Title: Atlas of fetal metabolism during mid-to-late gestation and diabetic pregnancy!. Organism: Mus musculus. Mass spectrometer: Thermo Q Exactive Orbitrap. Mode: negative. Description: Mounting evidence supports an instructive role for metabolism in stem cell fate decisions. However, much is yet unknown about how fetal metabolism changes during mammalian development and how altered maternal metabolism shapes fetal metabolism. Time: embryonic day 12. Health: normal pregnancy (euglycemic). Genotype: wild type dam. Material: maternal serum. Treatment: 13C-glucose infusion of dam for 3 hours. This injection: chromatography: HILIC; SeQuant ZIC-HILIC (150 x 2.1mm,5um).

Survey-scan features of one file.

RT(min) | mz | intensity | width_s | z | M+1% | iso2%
8.16 | 139.005 | 2.1e4 | 36 | - | - | -
8.16 | 155.064 | 1.9e4 | 50 | - | - | -
8.22 | 177.991 | 2.4e5 | 19 | 2 | 12 | -
8.22 | 115.038 | 1.2e5 | 29 | - | - | -
8.22 | 376.974 | 7.6e4 | 23 | - | - | -
8.22 | 176.495 | 7.0e4 | 19 | - | - | -
8.22 | 286.002 | 5.7e4 | 23 | - | - | -
8.22 | 296.037 | 4.5e4 | 19 | - | - | -
8.22 | 406.901 | 3.8e4 | 44 | - | - | -
8.22 | 708.995 | 3.5e4 | 13 | - | - | -
8.22 | 190.034 | 3.0e4 | 57 | - | - | -
8.22 | 184.951 | 2.8e4 | 36 | - | - | -
8.22 | 564.082 | 2.5e4 | 13 | - | - | -
8.22 | 228.204 | 1.7e4 | 223 | - | - | -
8.22 | 371.082 | 1.4e4 | 30 | - | - | -
8.22 | 188.092 | 1.2e4 | 40 | - | - | -
8.28 | 374.977 | 1.3e5 | 20 | - | - | -
8.28 | 156.029 | 8.3e4 | 23 | - | - | -
8.28 | 378.973 | 4.9e4 | 20 | - | - | -
8.28 | 195.032 | 4.2e4 | 23 | - | - | -
8.28 | 351.996 | 4.0e4 | 17 | - | - | -
8.28 | 191.046 | 4.0e4 | 13 | - | - | -
8.28 | 131.023 | 3.9e4 | 30 | - | - | -
8.28 | 308.098 | 3.1e4 | 17 | - | - | -
8.28 | 371.973 | 2.7e4 | 24 | - | - | -
8.28 | 470.965 | 2.4e4 | 13 | - | - | -
8.28 | 414.969 | 2.2e4 | 17 | - | - | -
8.28 | 254.033 | 2.1e4 | 13 | - | - | -
8.28 | 251.040 | 1.8e4 | 16 | - | - | -
8.28 | 183.101 | 1.2e4 | 44 | - | - | -
8.33 | 173.495 | 3.3e5 | 24 | - | - | -
8.33 | 363.032 | 1.5e5 | 17 | - | - | -
8.33 | 372.969 | 1.1e5 | 24 | 1 | 15 | -
8.33 | 313.003 | 8.5e4 | 27 | - | - | -
8.33 | 248.983 | 4.9e4 | 20 | - | - | -
8.33 | 191.008 | 3.4e4 | 24 | - | - | -
8.33 | 366.066 | 3.2e4 | 13 | - | - | -
8.33 | 702.003 | 3.1e4 | 17 | - | - | -
8.33 | 174.015 | 2.8e4 | 14 | - | - | -
8.33 | 217.014 | 2.0e4 | 20 | - | - | -
8.33 | 129.022 | 1.4e4 | 13 | - | - | -
8.33 | 169.085 | 1.3e4 | 37 | - | - | -
8.39 | 390.980 | 1.6e5 | 27 | 1 | 14 | 16
8.39 | 381.043 | 1.0e5 | 17 | - | - | -
8.39 | 182.938 | 9.8e4 | 33 | - | - | -
8.39 | 369.981 | 7.9e4 | 27 | - | - | -
8.39 | 182.899 | 7.2e4 | 53 | - | - | -
8.39 | 80.973 | 7.0e4 | 20 | - | - | -
8.39 | 294.992 | 6.8e4 | 30 | - | - | -
8.39 | 421.037 | 6.4e4 | 17 | - | - | -
8.39 | 439.047 | 5.5e4 | 17 | - | - | -
8.39 | 190.989 | 5.2e4 | 17 | - | - | -
8.39 | 192.987 | 4.9e4 | 17 | - | - | -
8.39 | 211.000 | 4.2e4 | 20 | - | - | -
8.39 | 389.984 | 4.2e4 | 27 | - | - | -
8.39 | 306.988 | 4.0e4 | 20 | - | - | -
8.39 | 296.085 | 3.9e4 | 17 | - | - | -
8.39 | 277.113 | 3.8e4 | 20 | - | - | -
8.39 | 197.039 | 3.8e4 | 31 | - | - | -
8.39 | 194.011 | 2.9e4 | 17 | - | - | -
8.39 | 468.956 | 2.9e4 | 27 | - | - | -
8.39 | 578.017 | 2.8e4 | 14 | - | - | -
8.39 | 385.062 | 2.8e4 | 20 | - | - | -
8.39 | 173.997 | 2.8e4 | 24 | - | - | -
8.39 | 365.035 | 2.8e4 | 13 | - | - | -
8.39 | 312.006 | 2.8e4 | 27 | - | - | -
8.39 | 129.001 | 2.8e4 | 34 | - | - | -
8.39 | 465.969 | 2.5e4 | 20 | - | - | -
8.39 | 450.946 | 2.2e4 | 17 | - | - | -
8.39 | 218.029 | 2.1e4 | 30 | - | - | -
8.39 | 293.996 | 1.9e4 | 27 | - | - | -
8.39 | 158.951 | 1.9e4 | 14 | - | - | -
8.39 | 332.984 | 1.6e4 | 13 | - | - | -
8.39 | 237.133 | 1.3e4 | 30 | - | - | -
8.39 | 199.054 | 1.3e4 | 17 | - | - | -
8.44 | 347.002 | 2.2e5 | 24 | - | - | -
8.44 | 85.028 | 1.6e5 | 37 | 1 | 8 | -
8.44 | 194.028 | 1.1e5 | 34 | - | - | -
8.44 | 341.107 | 1.0e5 | 30 | 1 | 15 | -
8.44 | 99.007 | 9.9e4 | 44 | - | - | -
8.44 | 337.040 | 5.4e4 | 24 | - | - | -
8.44 | 348.996 | 4.2e4 | 14 | - | - | -
8.44 | 355.050 | 4.0e4 | 27 | - | - | -
8.44 | 260.022 | 3.8e4 | 24 | - | - | -
8.44 | 533.133 | 3.1e4 | 24 | - | - | -
8.44 | 203.066 | 2.7e4 | 14 | - | - | -
8.44 | 129.057 | 2.7e4 | 17 | - | - | -
8.44 | 303.130 | 2.6e4 | 17 | - | - | -
8.44 | 243.047 | 2.5e4 | 27 | - | - | -
8.44 | 160.961 | 2.4e4 | 17 | - | - | -
8.44 | 95.004 | 2.1e4 | 144 | - | - | -
8.44 | 408.990 | 2.1e4 | 27 | - | - | -
8.44 | 129.012 | 2.0e4 | 20 | - | - | -
8.44 | 250.993 | 1.9e4 | 14 | - | - | -
8.44 | 176.018 | 1.7e4 | 13 | - | - | -
8.44 | 94.982 | 1.4e4 | 44 | - | - | -
8.44 | 151.039 | 1.3e4 | 54 | - | - | -
8.44 | 137.034 | 1.2e4 | 41 | - | - | -
8.50 | 111.007 | 3.1e5 | 31 | 1 | 10 | -
8.50 | 112.039 | 2.5e5 | 23 | 1 | 12 | 6
8.50 | 166.013 | 1.8e5 | 17 | - | - | -
8.50 | 190.016 | 1.8e5 | 23 | - | - | -
8.50 | 165.039 | 1.7e5 | 34 | 1 | 9 | -
8.50 | 183.029 | 8.5e4 | 41 | - | - | -
8.50 | 442.960 | 6.2e4 | 27 | - | - | -
8.50 | 83.012 | 5.6e4 | 34 | - | - | -
8.50 | 147.076 | 5.0e4 | 34 | - | - | -
8.50 | 122.023 | 4.7e4 | 24 | - | - | -
8.50 | 212.039 | 4.5e4 | 31 | - | - | -
8.50 | 147.011 | 4.1e4 | 23 | - | - | -
8.50 | 115.049 | 3.7e4 | 24 | - | - | -
8.50 | 190.992 | 3.6e4 | 20 | - | - | -
8.50 | 182.929 | 3.4e4 | 50 | - | - | -
8.50 | 208.045 | 3.2e4 | 31 | - | - | -
8.50 | 551.144 | 2.7e4 | 23 | - | - | -
8.50 | 152.045 | 2.5e4 | 34 | - | - | -
8.50 | 191.026 | 2.5e4 | 27 | - | - | -
8.50 | 209.062 | 2.3e4 | 23 | - | - | -
8.50 | 191.030 | 1.8e4 | 17 | - | - | -
8.50 | 441.048 | 1.6e4 | 13 | - | - | -
8.50 | 275.001 | 1.6e4 | 13 | - | - | -
8.50 | 94.976 | 1.5e4 | 47 | - | - | -
8.50 | 209.038 | 1.2e4 | 14 | - | - | -
8.56 | 175.023 | 2.4e5 | 20 | - | - | -
8.56 | 364.983 | 2.4e5 | 31 | 1 | 13 | -
8.56 | 382.994 | 2.0e5 | 31 | 1 | 15 | -
8.56 | 152.979 | 8.9e4 | 27 | - | - | -
8.56 | 178.033 | 7.8e4 | 20 | - | - | -
8.56 | 213.000 | 6.2e4 | 27 | - | - | -
8.56 | 232.009 | 6.1e4 | 17 | - | - | -
8.56 | 176.027 | 5.7e4 | 20 | - | - | -
8.56 | 258.037 | 4.4e4 | 20 | - | - | -
8.56 | 172.024 | 4.2e4 | 47 | - | - | -
8.56 | 147.022 | 4.2e4 | 23 | - | - | -
8.56 | 241.011 | 4.0e4 | 20 | - | - | -
8.56 | 192.971 | 3.9e4 | 27 | - | - | -
8.56 | 260.998 | 3.8e4 | 17 | - | - | -
8.56 | 174.050 | 3.7e4 | 17 | - | - | -
8.56 | 293.012 | 3.7e4 | 27 | - | - | -
8.56 | 177.030 | 3.5e4 | 17 | - | - | -
8.56 | 284.973 | 3.2e4 | 31 | - | - | -
8.56 | 426.020 | 3.0e4 | 24 | - | - | -
8.56 | 460.971 | 2.8e4 | 24 | - | - | -
8.56 | 192.017 | 2.5e4 | 13 | - | - | -
8.56 | 328.980 | 2.5e4 | 20 | - | - | -
8.56 | 246.976 | 2.1e4 | 20 | - | - | -
8.56 | 128.979 | 2.1e4 | 30 | - | - | -
8.56 | 423.038 | 1.9e4 | 13 | - | - | -
8.56 | 129.037 | 1.9e4 | 58 | - | - | -
8.56 | 402.106 | 1.9e4 | 17 | - | - | -
8.56 | 230.999 | 1.9e4 | 20 | - | - | -
8.56 | 161.008 | 1.9e4 | 37 | - | - | -
8.56 | 147.036 | 1.7e4 | 24 | - | - | -
8.61 | 353.148 | 2.3e5 | 31 | - | - | -
8.61 | 150.038 | 8.2e4 | 37 | - | - | -
8.61 | 198.953 | 5.2e4 | 47 | - | - | -
8.61 | 129.992 | 4.3e4 | 17 | - | - | -
8.61 | 253.049 | 4.3e4 | 20 | - | - | -
8.61 | 168.989 | 4.2e4 | 20 | - | - | -
8.61 | 545.174 | 3.9e4 | 24 | - | - | -
8.61 | 251.002 | 3.7e4 | 20 | - | - | -
8.61 | 352.144 | 3.6e4 | 27 | - | - | -
8.61 | 120.011 | 3.6e4 | 41 | - | - | -
8.61 | 336.897 | 3.4e4 | 47 | - | - | -
8.61 | 298.022 | 3.0e4 | 24 | - | - | -
8.61 | 563.184 | 3.0e4 | 20 | - | - | -
8.61 | 357.103 | 2.7e4 | 34 | - | - | -
8.61 | 171.040 | 2.7e4 | 24 | - | - | -
8.61 | 252.993 | 2.4e4 | 27 | - | - | -
8.61 | 169.010 | 2.4e4 | 14 | - | - | -
8.61 | 316.033 | 2.0e4 | 27 | - | - | -
8.61 | 229.092 | 1.9e4 | 17 | - | - | -
8.61 | 328.057 | 1.8e4 | 27 | - | - | -
8.61 | 171.076 | 1.5e4 | 54 | - | - | -
8.61 | 160.948 | 1.3e4 | 37 | - | - | -
8.61 | 272.018 | 1.2e4 | 17 | - | - | -
8.67 | 260.992 | 1.0e5 | 17 | - | - | -
8.67 | 185.075 | 1.0e5 | 31 | - | - | -
8.67 | 431.114 | 9.5e4 | 20 | 1 | 40 | 18
8.67 | 321.165 | 7.7e4 | 20 | 1 | 33 | -
8.67 | 233.077 | 4.8e4 | 17 | - | - | -
8.67 | 449.125 | 4.6e4 | 20 | 1 | 44 | -
8.67 | 258.920 | 4.6e4 | 41 | - | - | -
8.67 | 147.008 | 4.5e4 | 40 | - | - | -
8.67 | 250.036 | 4.1e4 | 34 | - | - | -
8.67 | 375.130 | 3.5e4 | 27 | - | - | -
8.67 | 276.931 | 3.5e4 | 44 | - | - | -
8.67 | 146.981 | 3.5e4 | 34 | - | - | -
8.67 | 298.912 | 3.1e4 | 31 | - | - | -
8.67 | 140.977 | 3.0e4 | 34 | - | - | -
8.67 | 437.133 | 2.6e4 | 17 | - | - | -
8.67 | 250.947 | 2.1e4 | 27 | - | - | -
8.67 | 327.186 | 2.1e4 | 14 | - | - | -
8.67 | 105.036 | 2.0e4 | 24 | - | - | -
8.67 | 176.043 | 2.0e4 | 44 | - | - | -
8.67 | 206.949 | 1.8e4 | 17 | - | - | -
8.67 | 282.974 | 1.8e4 | 14 | - | - | -
8.67 | 197.956 | 1.5e4 | 34 | - | - | -
8.67 | 251.074 | 1.3e4 | 17 | - | - | -
8.67 | 268.070 | 1.3e4 | 17 | - | - | -
